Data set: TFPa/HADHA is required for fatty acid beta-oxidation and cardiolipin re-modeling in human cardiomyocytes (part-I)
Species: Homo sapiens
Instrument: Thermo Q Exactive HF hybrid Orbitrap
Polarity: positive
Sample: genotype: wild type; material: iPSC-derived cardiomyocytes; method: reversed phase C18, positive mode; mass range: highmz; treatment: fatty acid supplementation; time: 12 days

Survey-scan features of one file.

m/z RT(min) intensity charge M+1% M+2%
1478.114 4.60 2.3e6 1 88 38
1464.612 4.60 7.2e5 1 58 14
1465.113 4.60 5.7e5 1 40 -
1467.089 4.61 1.5e6 1 96 50
1535.155 4.61 1.4e6 1 99 50
1512.097 4.61 1.1e6 - - -
1489.075 4.61 4.8e5 1 100 69
1406.143 4.63 1.3e8 1 89 40
1459.120 4.63 2.0e7 1 92 42
1433.104 4.63 5.9e6 1 92 46
1405.937 4.63 8.1e5 1 95 40
1406.346 4.63 7.5e5 1 100 42
1433.601 4.63 6.9e5 1 52 13
1457.100 4.63 6.5e5 2 88 -
1407.306 4.63 5.3e5 - - -
1406.980 4.63 4.6e5 - - -
1428.123 4.64 1.9e7 1 99 42
1428.625 4.64 5.0e6 1 53 9
1481.102 4.64 2.0e6 1 97 57
1417.132 4.64 1.9e6 2 177 -
1447.119 4.64 1.5e6 1 89 64
1513.103 4.64 1.2e6 - - -
1779.408 4.64 1.1e6 2 165 -
1776.900 4.64 6.1e5 1 69 -
1454.612 4.64 6.0e5 2 215 -
1768.416 4.64 5.7e5 2 250 -
1777.404 4.64 4.7e5 1 59 -
1453.131 4.65 1.2e6 1 99 -
1590.136 4.65 4.7e5 1 100 43
1493.135 4.65 4.8e5 1 86 40
1612.114 4.65 4.4e5 1 110 59
1509.138 4.66 9.0e5 1 86 56
1537.088 4.66 4.7e5 - - -
1409.106 4.68 1.7e6 1 82 40
1431.087 4.68 9.6e5 1 88 -
1434.050 4.70 1.9e6 1 75 36
1412.070 4.71 2.2e7 1 85 39
1514.114 4.71 2.9e6 1 82 39
1488.101 4.71 2.2e6 1 96 42
1462.085 4.71 2.1e6 1 94 43
1512.098 4.71 2.0e6 1 98 -
1496.107 4.71 1.3e6 1 89 45
1543.081 4.71 7.4e5 1 82 39
1471.094 4.71 6.2e5 1 57 -
1446.054 4.71 6.1e5 1 92 41
1435.126 4.72 1.3e6 1 88 42
1482.110 4.72 9.1e5 1 87 -
1587.042 4.72 4.9e5 1 82 43
1565.052 4.72 4.8e5 1 96 56
1674.093 4.75 4.0e6 1 75 35
1673.088 4.75 2.2e6 - - -
1696.075 4.75 1.4e6 1 91 50
1649.089 4.75 8.8e5 1 86 51
1438.084 4.76 5.7e5 1 91 43
1724.106 4.76 2.0e6 1 87 48
1723.103 4.76 8.6e5 - - -
1746.089 4.76 7.6e5 1 91 52
1641.088 4.78 5.1e5 1 100 -
1818.084 4.78 4.4e5 1 111 59
1796.100 4.79 3.9e6 1 106 57
1774.121 4.80 3.4e7 1 105 58
1791.144 4.80 5.1e6 1 112 62
1750.117 4.80 1.4e6 1 97 51
1649.083 4.82 1.7e6 1 92 68
1800.123 4.82 4.5e5 - - -
1669.124 4.83 4.7e7 1 101 56
1619.107 4.83 6.1e6 1 93 -
1574.147 4.83 6.2e5 - - -
1564.132 4.84 3.9e8 1 96 50
1514.114 4.84 9.1e7 1 97 -
1487.151 4.84 6.7e6 1 93 44
1563.891 4.84 2.6e6 1 86 49
1564.369 4.84 1.9e6 1 111 64
1691.102 4.84 1.9e6 1 109 58
1563.823 4.84 9.9e5 2 183 -
1570.144 4.84 9.7e5 - - -
1544.079 4.85 1.9e6 - - -
1695.135 4.85 1.2e6 1 107 54
1591.594 4.85 7.3e5 - - -
1513.887 4.85 6.2e5 - - -
1955.412 4.85 6.0e5 1 86 -
1586.109 4.86 4.3e6 1 103 49
1504.073 4.86 1.8e6 1 135 -
1575.621 4.86 1.3e6 2 117 -
1437.128 4.86 7.0e5 1 96 -
1550.612 4.86 6.9e5 1 82 -
1464.097 4.87 6.9e6 1 89 48
1530.089 4.87 3.9e6 1 147 88
1594.103 4.87 3.6e6 1 123 -
1645.125 4.87 2.6e6 1 87 55
1545.091 4.87 2.1e6 - - -
1536.094 4.87 1.8e6 1 98 -
1566.319 4.87 1.1e6 - - -
1553.075 4.87 6.7e5 1 81 -
1514.338 4.87 6.1e5 - - -
1667.102 4.87 4.9e5 1 111 -
1540.130 4.88 7.9e7 1 95 50
1590.145 4.88 5.6e7 1 98 53
1562.112 4.88 2.2e6 1 76 -
1557.110 4.88 1.8e6 1 84 42
1481.075 4.88 1.8e6 1 69 31
1612.124 4.88 1.2e6 - - -
1556.100 4.88 1.2e6 - - -
1480.072 4.88 1.0e6 - - -
1614.135 4.88 7.2e5 - - -
1540.358 4.88 7.1e5 - - -
1625.077 4.88 6.6e5 1 91 49
1675.096 4.88 5.8e5 - - -
1677.105 4.88 5.0e5 - - -
1579.090 4.88 4.7e5 1 127 55
1490.115 4.89 2.6e7 1 89 44
1616.162 4.89 1.4e7 1 104 55
1621.122 4.89 3.1e6 1 77 39
1512.093 4.89 7.1e5 - - -
1463.155 4.89 6.6e5 - - -
1589.132 4.90 1.8e6 - - -
1564.619 4.90 4.5e5 1 108 -
1567.148 4.92 9.4e7 1 51 18
1517.309 4.92 3.9e6 1 47 -
1570.104 4.92 3.7e6 1 126 75
1567.384 4.92 8.3e5 - - -
1552.129 4.92 7.9e5 2 106 -
1648.140 4.92 7.2e5 - - -
1596.116 4.92 5.2e6 1 105 61
1507.094 4.92 4.2e6 1 74 33
1516.360 4.92 2.7e6 1 93 49
1517.428 4.92 9.9e5 - - -
1944.414 4.92 5.4e5 - - -
1574.115 4.92 5.2e5 - - -
1895.407 4.92 5.0e5 2 152 -
1947.900 4.92 4.6e5 - - -
1535.599 4.92 4.6e5 - - -
1948.388 4.92 4.5e5 - - -
1516.132 4.93 4.4e8 1 95 47
1506.089 4.93 2.8e6 - - -
1515.901 4.93 2.6e6 1 102 56
1475.152 4.93 2.6e6 1 99 53
1516.951 4.93 2.0e6 1 52 -
1917.384 4.93 1.1e6 1 116 53
1563.619 4.93 8.6e5 - - -
1543.587 4.93 7.7e5 1 58 23
1943.895 4.93 5.2e5 1 76 59
1631.141 4.93 4.5e5 1 79 -
1905.892 4.93 4.4e5 2 271 -
1538.111 4.94 1.1e7 1 96 -
1255.788 4.94 3.3e6 1 70 -
1527.616 4.94 1.9e6 2 109 -
1538.616 4.94 1.4e6 1 80 41
1916.898 4.94 9.8e5 1 110 95
1554.107 4.94 7.3e5 - - -
1473.072 4.94 4.6e5 - - -
1950.386 4.94 4.4e5 1 68 -
1546.100 4.95 3.5e6 1 108 93
1943.404 4.95 5.8e5 - - -
1553.634 4.95 5.5e5 1 54 -
1449.085 4.95 4.7e5 1 48 -
1551.617 4.96 7.1e5 - - -
1448.103 4.97 5.0e5 - - -
1542.146 4.98 5.5e7 1 96 49
1498.084 4.98 6.0e6 1 95 44
1565.133 4.98 3.0e6 - - -
1533.108 4.98 9.7e5 1 70 28
1522.077 4.98 9.2e5 1 62 -
1277.768 4.98 5.2e5 1 75 -
1478.119 4.98 5.0e5 1 93 33
1579.069 4.98 5.0e5 - - -
1594.175 4.98 2.3e6 - - -
1528.042 4.98 1.0e6 1 107 -
1474.112 4.98 4.6e5 - - -
1568.162 4.99 5.8e7 1 96 51
1524.100 4.99 1.2e7 1 95 48
1618.181 4.99 2.8e6 1 105 55
1480.035 4.99 2.2e6 1 99 -
1559.125 4.99 9.9e5 1 77 48
1568.393 4.99 5.4e5 1 102 51
1583.120 4.99 4.4e5 1 66 -
1590.144 5.00 2.8e6 1 100 -
1546.072 5.00 2.5e6 - - -
1504.131 5.00 1.9e6 1 100 44
1629.096 5.03 5.1e5 1 88 68
1673.158 5.03 4.9e5 1 89 45
1506.050 5.03 1.5e6 1 90 50
1574.117 5.04 1.7e6 1 72 -
1655.112 5.04 1.6e6 1 102 56
1677.099 5.04 4.4e5 1 93 62
1554.052 5.05 1.9e6 - - -
1524.134 5.06 4.5e6 1 102 49
1482.061 5.08 3.4e6 1 96 45
1574.142 5.08 2.3e6 1 77 -
1555.070 5.08 2.2e6 - - -
1548.130 5.08 7.3e5 1 95 -
1550.148 5.09 5.0e7 1 97 48
1532.142 5.09 2.9e7 1 97 -
1568.162 5.09 1.9e7 1 101 52
1572.100 5.09 2.1e6 1 114 -
1595.183 5.09 1.9e6 1 47 -
1512.141 5.09 1.8e6 1 93 -
1536.140 5.09 1.3e6 - - -
1530.151 5.09 1.2e6 1 93 -
1563.603 5.09 5.4e5 2 109 -
1504.037 5.09 5.0e5 1 104 -
1565.112 5.09 4.6e5 - - -
1576.168 5.10 8.9e6 1 96 -
1558.159 5.10 8.0e6 1 98 -
1500.102 5.10 3.1e6 1 92 49
1581.100 5.10 2.1e6 1 56 27
1514.072 5.10 1.3e6 1 94 -
1590.144 5.10 9.4e5 1 87 -
1604.091 5.10 6.5e5 1 106 -
1522.083 5.10 5.0e5 1 84 -
1598.136 5.11 1.5e6 1 108 -
1508.112 5.11 8.3e5 - - -
1602.073 5.11 4.8e5 1 73 -
1530.061 5.12 5.5e5 1 96 -
1209.782 5.13 1.0e6 1 64 24
1509.116 5.13 7.3e5 - - -
1584.173 5.14 8.9e6 1 101 53
1556.089 5.14 3.5e6 1 92 -
1628.110 5.14 2.6e6 1 100 61
1606.136 5.14 1.7e6 1 97 55
1652.109 5.14 8.4e5 1 88 58
1528.128 5.14 7.4e5 - - -
1235.798 5.14 5.8e5 1 78 34
1602.185 5.16 4.5e6 1 102 48
1484.064 5.16 1.3e6 1 87 47
1624.158 5.16 5.7e5 1 100 58
1560.173 5.16 1.3e7 1 96 -
1578.179 5.16 6.5e6 1 80 38
1553.171 5.16 5.5e6 1 47 -
1535.150 5.16 5.3e6 - - -
1528.159 5.16 9.9e5 - - -
1620.202 5.16 6.2e5 1 112 54
1582.144 5.17 1.3e6 1 89 -
1536.173 5.18 1.6e7 1 89 46
1510.155 5.18 8.2e6 1 93 48
1526.152 5.18 1.8e6 - - -
1485.139 5.18 1.0e6 1 104 -
1532.114 5.18 9.2e5 1 100 -
1562.187 5.21 9.5e6 1 94 48
1261.814 5.21 9.9e5 1 66 29
1540.184 5.21 8.9e5 - - -
1514.173 5.21 5.8e5 - - -
1588.202 5.22 6.2e6 1 91 49
1499.189 5.22 4.6e6 1 91 45
1473.172 5.22 1.3e6 1 92 65
1523.190 5.22 9.3e5 1 82 -
1548.189 5.22 4.9e5 1 73 -
1525.204 5.23 9.6e6 1 92 47
1604.198 5.24 9.1e6 1 100 52
1462.204 5.24 6.9e6 1 93 47
1515.184 5.24 2.5e6 1 80 38
1477.104 5.24 1.9e6 1 102 46
1613.098 5.24 1.8e6 1 95 51
1581.195 5.24 9.2e5 1 48 -
1639.116 5.24 8.9e5 1 90 47
1496.113 5.24 5.5e5 - - -
1541.198 5.25 1.1e7 1 93 48
1518.133 5.25 9.9e6 1 93 -
1492.110 5.25 2.7e6 1 93 -
1556.096 5.25 9.8e5 1 95 68
1538.079 5.25 8.8e5 1 149 104
1490.062 5.25 7.8e5 1 92 -
1516.101 5.25 5.9e5 1 122 -
1522.144 5.25 5.8e5 - - -
1448.048 5.26 7.8e7 1 91 44
1534.120 5.26 3.2e7 1 100 51
1455.125 5.26 2.3e7 1 93 44
1620.192 5.26 9.7e6 1 95 54
1508.104 5.26 7.2e6 1 97 48
1594.177 5.26 4.2e6 1 106 49
1555.185 5.26 2.0e6 1 41 -
1470.027 5.26 1.9e6 1 106 47
1466.063 5.26 1.6e6 1 94 -
1568.162 5.26 7.6e5 1 108 -
1563.081 5.26 6.7e5 - - -
1821.295 5.26 4.4e5 1 101 -
1447.834 5.27 5.1e5 1 89 -
1821.796 5.27 4.5e5 1 50 -
1458.089 5.28 6.3e7 1 90 44
1544.161 5.28 3.3e7 1 96 51
1474.061 5.28 2.2e7 1 95 47
1465.166 5.28 9.3e6 1 92 45
1564.092 5.28 8.6e6 1 89 48
1478.156 5.28 4.1e6 1 97 36
1560.135 5.28 4.1e6 1 90 48
1480.066 5.28 1.3e6 1 83 34
1482.145 5.28 1.1e6 1 43 -
1495.127 5.28 6.2e5 - - -
1527.147 5.31 6.9e5 - - -
1468.131 5.32 2.3e8 1 90 43
1574.133 5.32 5.9e6 1 98 51
1468.342 5.32 2.0e6 1 92 -
1680.140 5.32 8.5e5 1 91 62
1468.408 5.32 8.4e5 - - -
1484.104 5.33 1.0e8 1 93 46
1500.076 5.33 4.6e7 1 97 46
1590.108 5.33 1.1e7 1 99 52
1504.156 5.33 4.0e6 1 75 26
1506.079 5.33 2.7e6 1 86 -
1586.151 5.33 2.2e6 1 107 55
1503.156 5.33 1.9e6 - - -
1615.113 5.33 1.6e6 1 91 60
1573.189 5.33 1.4e6 - - -
1523.057 5.33 7.5e5 - - -
1526.083 5.34 1.2e6 - - -
1494.146 5.35 1.1e8 1 90 44
1532.094 5.35 2.0e6 1 95 -
1516.132 5.35 1.1e6 1 82 -
1434.086 5.35 8.5e5 1 98 37
1510.120 5.36 8.7e7 1 98 49
1596.193 5.36 5.2e6 1 94 44
1528.164 5.36 3.9e6 1 95 82
1452.068 5.36 6.8e5 - - -
1491.192 5.36 5.5e5 - - -
1907.425 5.37 7.6e5 - - -
1625.154 5.37 7.4e5 1 110 -
1517.208 5.37 6.5e5 - - -
1895.429 5.37 6.3e5 - - -
1604.163 5.37 4.4e5 - - -
1600.146 5.38 7.8e6 1 105 64
1547.626 5.38 7.0e5 1 89 -
1922.415 5.38 5.6e5 2 118 -
1548.120 5.38 5.2e5 2 119 -
1540.164 5.38 5.2e5 - - -
1520.163 5.38 9.6e8 1 94 47
1460.104 5.38 1.0e7 1 91 39
1520.394 5.38 5.9e6 1 88 46
1519.931 5.38 5.7e6 1 101 51
1542.143 5.38 5.3e6 1 91 -
1554.182 5.38 2.1e6 - - -
1531.650 5.38 1.3e6 1 104 -
1520.525 5.38 1.0e6 3 218 -
1899.945 5.38 7.9e5 2 190 -
1477.101 5.38 7.7e5 - - -
1520.734 5.38 6.9e5 - - -
1913.442 5.38 6.3e5 - - -
1919.415 5.38 5.8e5 - - -
1921.919 5.38 5.2e5 1 127 -
1919.922 5.38 4.7e5 - - -
1519.866 5.39 2.3e6 1 96 44
1506.139 5.39 9.3e5 - - -
1520.593 5.39 8.7e5 - - -
1492.114 5.39 7.1e5 - - -
1910.410 5.39 6.8e5 2 242 -
1936.931 5.39 5.0e5 - - -
1519.670 5.39 4.7e5 - - -
1915.942 5.41 1.2e6 2 150 -
1929.917 5.41 8.7e5 2 304 -
1550.133 5.42 4.4e7 1 95 50
1528.130 5.42 7.1e6 1 92 55
1580.104 5.42 6.1e6 1 94 -
1555.184 5.42 2.0e6 1 71 -
1955.933 5.42 1.0e6 1 55 -
1515.141 5.42 1.0e6 - - -
1955.436 5.42 9.1e5 1 75 41
1630.117 5.42 7.4e5 1 138 -
1926.916 5.42 6.6e5 - - -
1945.921 5.42 6.1e5 1 71 -
1945.414 5.42 5.8e5 - - -
1923.921 5.42 5.5e5 - - -
1940.430 5.42 5.5e5 - - -
1936.420 5.42 4.7e5 - - -
1570.177 5.43 9.9e7 1 99 -
1502.104 5.43 1.0e6 1 115 -
1541.095 5.44 4.5e6 1 88 -
1582.111 5.44 3.2e6 1 61 -
1592.160 5.44 1.1e6 1 85 -
1540.081 5.44 9.8e5 - - -
1570.409 5.44 8.2e5 1 98 -
1533.098 5.44 7.9e5 1 113 -
1546.178 5.45 8.4e7 1 97 48
1596.193 5.45 8.2e7 1 100 51
1620.192 5.45 4.2e7 1 105 60
1537.140 5.45 8.8e6 1 74 35
1576.146 5.45 7.6e6 1 109 100
1561.138 5.45 6.4e6 1 92 51
1536.134 5.45 4.0e6 - - -
1560.129 5.45 3.5e6 - - -
1559.105 5.45 2.6e6 - - -
1603.162 5.45 2.4e6 - - -
1626.155 5.45 1.3e6 1 70 -
1516.090 5.45 1.2e6 1 66 59
1572.295 5.45 1.1e6 - - -
1519.092 5.45 1.1e6 - - -
1587.151 5.45 8.5e5 - - -
1596.427 5.45 7.0e5 1 111 -
1281.841 5.45 5.7e5 1 71 -
1606.106 5.45 4.4e5 - - -
1646.208 5.47 2.9e6 1 109 69
1618.173 5.47 9.0e5 1 106 -
1625.227 5.48 8.8e5 - - -
1543.214 5.48 4.5e5 - - -
1519.210 5.49 9.8e5 - - -
1605.182 5.49 1.5e6 - - -
1584.108 5.50 1.6e6 1 86 -
1588.153 5.50 6.8e5 - - -
1526.145 5.50 4.9e5 - - -
1534.179 5.51 6.1e5 1 99 -
1554.168 5.52 5.6e6 1 98 -
1550.179 5.52 1.1e6 - - -
